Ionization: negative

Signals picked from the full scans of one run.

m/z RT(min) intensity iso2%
178.849 0.05 6.4e0 -
190.932 0.06 1.8e1 -
105.941 0.08 5.1e0 -
218.879 0.10 1.1e1 -
152.906 0.10 8.1e0 -
182.901 0.13 8.1e0 -
129.878 0.13 6.3e0 -
174.883 0.14 1.0e1 -
134.995 0.15 1.1e1 -
152.900 0.15 7.1e0 -
183.020 0.15 1.6e1 -
103.923 0.15 1.1e1 -
145.934 0.15 1.1e1 -
164.897 0.15 7.1e0 -
161.893 0.17 7.1e0 -
162.991 0.19 1.3e1 -
137.012 0.20 4.6e1 -
146.945 0.20 2.1e1 -
162.897 0.20 1.3e1 -
206.978 0.22 2.2e1 -
116.929 0.24 2.1e1 -
262.867 0.26 1.6e1 -
102.950 0.26 2.5e1 -
190.931 0.27 2.1e1 -
134.990 0.28 1.6e1 -
104.926 0.29 5.1e0 -
116.933 0.30 1.8e1 -
263.873 0.33 7.4e0 -
146.941 0.35 1.6e1 -
159.902 0.35 6.1e0 -
152.900 0.35 5.1e0 -
102.954 0.37 2.6e1 -
118.991 0.37 7.1e0 -
165.910 0.38 6.1e0 -
190.931 0.38 1.7e1 -
116.931 0.40 1.8e1 -
173.879 0.40 1.7e1 -
178.985 0.44 1.7e1 -
160.899 0.44 8.1e0 -
429.810 0.44 6.7e0 -
134.989 0.47 1.6e1 -
146.905 0.47 8.1e0 -
174.877 0.48 7.2e0 -
146.945 0.49 1.9e1 -
116.933 0.50 2.0e1 -
262.864 0.50 7.9e0 -
136.914 0.50 7.1e0 -
132.869 0.51 5.1e0 -
206.976 0.53 2.3e1 -
117.933 0.54 5.1e0 -
115.922 0.55 5.1e0 -
134.990 0.57 1.1e1 -
183.021 0.58 1.5e1 -
190.935 0.59 2.4e1 -
146.941 0.60 1.9e1 -
263.863 0.60 9.4e0 -
156.898 0.61 8.1e0 -
112.987 0.61 6.1e0 -
103.922 0.62 1.2e1 -
137.011 0.62 4.6e1 -
164.898 0.62 6.1e0 -
134.991 0.65 2.3e1 -
217.861 0.66 9.1e0 -
162.987 0.67 3.5e1 -
118.996 0.67 1.8e1 -
183.016 0.68 2.1e1 -
877.811 0.71 6.0e1 -
843.869 0.71 5.6e1 -
772.809 0.71 3.0e1 -
957.864 0.71 2.9e1 -
115.993 0.72 7.4e1 -
763.832 0.72 7.0e1 -
875.818 0.72 6.9e1 -
146.964 0.72 6.6e1 -
972.818 0.72 5.9e1 -
992.802 0.72 5.4e1 -
977.813 0.72 4.1e1 -
777.817 0.72 4.1e1 -
650.841 0.72 3.9e1 -
1006.784 0.72 3.9e1 -
406.918 0.72 3.4e1 -
419.897 0.72 3.1e1 -
118.968 0.72 2.4e1 -
536.862 0.72 2.3e1 -
890.802 0.73 5.0e1 -
764.826 0.73 5.0e1 -
228.976 0.73 4.7e1 -
572.855 0.73 3.8e1 -
1319.774 0.73 2.5e1 -
1166.701 0.73 9.1e0 -
152.999 0.86 2.6e1 -
146.049 0.87 7.4e1 -
542.716 0.87 3.8e1 -
102.060 0.87 2.6e1 -
367.114 0.88 5.2e1 -
486.754 0.88 3.3e1 -
154.004 0.88 3.1e1 -
124.986 0.88 2.9e1 -
339.080 0.88 1.7e1 -
394.955 0.90 3.8e1 -
